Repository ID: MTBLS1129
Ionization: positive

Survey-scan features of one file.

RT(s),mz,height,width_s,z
118,488.236,4.9e4,2,1
118,250.093,2.7e4,2,-
118,263.596,1.4e4,2,-
118,262.083,6.1e3,2,-
118,574.130,1.2e4,2,-
118,306.541,7.1e3,1,-
119,305.085,2.4e4,2,1
119,310.129,1.4e4,3,-
119,256.174,7.6e3,3,-
119,328.138,6.1e3,3,-
119,265.080,8.3e3,3,-
119,408.220,5.9e3,2,-
119,509.221,2.2e4,2,2
119,487.239,1.3e4,2,2
119,377.141,1.0e4,2,-
119,265.076,9.7e3,2,-
120,520.210,5.8e3,2,2
120,221.093,2.7e4,2,1
120,175.084,6.2e3,3,-
120,218.148,6.1e3,3,-
120,364.874,1.9e4,2,3
120,272.933,5.9e3,7,-
121,185.023,7.0e3,36,-
121,88.952,3.1e4,1,-
121,316.053,3.0e4,1,-
121,198.938,1.8e4,1,-
121,188.918,1.4e4,2,-
121,88.022,1.4e4,1,-
121,416.211,1.3e4,3,-
121,318.876,1.2e4,2,-
121,77.037,1.0e4,1,-
121,151.033,8.3e3,5,-
121,280.094,7.7e3,3,-
121,100.110,7.2e3,1,-
121,337.200,6.8e3,1,-
121,299.038,6.4e3,1,-
121,300.144,5.8e3,2,-
122,430.229,1.8e4,2,-
122,285.487,1.1e4,2,-
122,368.145,8.4e3,2,-
122,405.197,8.0e3,3,1
122,329.670,5.9e3,2,-
122,446.200,3.6e4,2,2
122,297.804,2.9e4,2,3
122,427.437,2.6e4,1,-
122,279.147,1.8e4,1,-
122,352.196,1.7e4,2,1
122,438.212,1.5e4,2,2
122,387.186,1.3e4,2,1
122,283.127,1.1e4,2,-
122,334.652,1.1e4,2,2
122,630.346,1.0e4,2,1
122,251.629,7.9e3,1,-
122,418.678,6.8e3,2,-
122,465.170,6.6e3,2,2
122,457.188,6.5e3,1,2
122,201.123,5.9e3,2,-
122,517.257,5.9e3,2,1
122,426.663,2.7e4,2,-
122,348.102,7.7e3,2,-
123,412.197,1.0e4,2,-
123,166.089,6.6e3,3,-
123,245.093,5.7e3,3,-
123,170.060,4.0e4,2,-
123,187.597,3.2e4,2,-
123,214.584,2.1e4,2,-
123,472.239,1.6e4,2,-
123,195.611,1.4e4,2,-
123,204.134,1.3e4,2,-
123,130.064,1.2e4,2,1
123,159.091,1.2e4,2,1
123,132.079,1.0e4,2,-
123,259.140,6.6e3,2,-
123,206.072,6.4e3,3,-
123,154.989,5.8e3,147,-
124,446.908,6.2e3,2,3
124,295.128,2.1e4,2,1
124,502.250,1.9e4,2,1
124,377.669,1.6e4,2,2
124,716.381,6.9e3,2,-
124,298.041,6.4e3,11,-
124,118.122,5.9e3,21,-
125,513.095,1.5e4,2,-
125,328.141,8.0e3,2,-
125,427.141,4.4e4,2,1
125,417.714,1.3e4,2,2
125,309.168,9.5e3,2,-
125,405.156,8.9e3,2,1
125,300.159,7.6e3,2,-
126,302.195,1.2e4,2,1
126,439.185,6.4e3,2,1
126,272.936,6.3e3,3,-
126,383.027,7.2e3,2,-
127,481.248,2.7e4,2,2
127,242.097,1.5e4,2,-
127,416.269,6.5e3,2,-
127,129.537,6.2e3,2,-
127,333.813,6.1e3,2,-
127,138.541,6.1e3,2,-
127,500.217,5.8e3,2,-
127,220.117,4.4e4,2,-
127,433.224,1.5e4,2,2
127,195.122,1.1e4,2,-
127,261.067,8.4e3,2,-
127,150.051,6.5e3,2,-
127,290.945,6.3e3,23,-
127,272.936,6.2e3,3,-
128,377.691,7.3e3,2,2
128,334.111,1.1e4,2,1
128,252.074,1.3e4,2,-
129,231.129,1.9e4,2,2
129,461.250,1.7e4,2,1
129,390.211,1.4e4,2,1
129,406.202,1.4e4,2,2
129,370.208,1.1e4,2,2
129,250.103,8.3e3,1,-
129,360.500,4.6e4,2,3
129,540.243,2.3e4,2,2
129,488.285,2.2e4,2,-
129,533.255,1.9e4,2,1
129,363.660,1.8e4,2,2
129,201.122,1.2e4,2,-
129,373.150,9.2e3,2,3
129,341.847,8.0e3,2,-
129,532.260,7.9e3,2,2
129,559.219,7.5e3,2,2
129,229.118,7.2e3,2,-
129,463.755,6.2e3,2,-
129,307.505,5.7e3,2,-
129,247.128,2.1e4,2,-
129,688.358,9.3e3,2,1
130,404.220,1.2e4,2,3
130,232.154,1.9e4,2,1
130,489.279,6.5e3,3,2
131,430.697,2.7e4,2,2
131,255.942,1.0e4,3,-
131,218.151,6.2e3,5,1
131,209.128,6.2e3,2,-
131,508.252,2.5e4,2,2
132,284.168,8.8e3,2,-
132,355.671,6.2e3,2,-
132,207.110,1.7e4,2,-
132,337.181,1.4e4,2,3
132,139.017,8.5e3,129,-
132,384.557,8.4e3,2,-
132,516.764,3.4e4,2,1
132,357.491,8.6e3,2,-
133,421.161,7.6e3,2,2
133,200.601,6.3e3,2,-
133,253.131,6.1e3,2,-
133,400.199,6.0e3,2,-
133,232.154,4.0e4,2,1
133,120.080,2.2e4,2,1
133,349.208,1.8e4,2,1
133,297.479,1.7e4,2,-
133,321.624,1.2e4,2,-
133,446.737,8.9e3,3,-
133,223.635,8.5e3,2,-
133,203.065,7.4e3,2,-
133,543.269,6.8e3,3,-
133,373.198,4.8e4,2,2
133,417.245,4.5e4,2,1
133,604.292,1.3e4,2,1
133,716.251,1.0e4,2,-
133,308.152,7.8e3,2,2
133,211.100,7.6e3,2,3
133,745.383,7.5e3,2,-
133,359.262,6.8e3,3,1
133,722.269,6.0e3,2,1
134,430.230,4.0e4,2,1
134,376.195,3.0e4,2,2
134,185.164,2.3e4,2,1
134,334.648,1.9e4,2,1
134,403.157,1.9e4,2,2
134,392.170,1.9e4,2,2
134,767.358,1.9e4,2,1
134,388.153,1.9e4,2,2
134,517.493,1.5e4,2,-
134,751.389,1.4e4,2,1
134,269.106,9.0e3,3,-
134,377.191,8.4e3,2,2
134,491.729,8.3e3,2,2
134,395.674,8.2e3,2,-
134,384.384,7.1e3,2,-
134,300.192,6.3e3,3,-
134,411.143,6.3e3,2,-
134,261.785,1.2e4,2,-
134,270.191,1.1e4,3,-
134,328.156,7.7e3,2,3
134,375.183,6.1e3,3,-
134,789.340,5.7e3,2,1
134,259.104,5.7e3,2,-
134,530.739,2.0e4,2,2
134,419.212,8.3e3,2,-
135,606.317,2.4e4,2,2
135,546.788,1.3e4,2,2
135,417.531,6.7e3,2,3
135,420.256,8.2e3,2,1
135,480.261,4.2e4,2,2
135,466.217,3.1e4,2,2
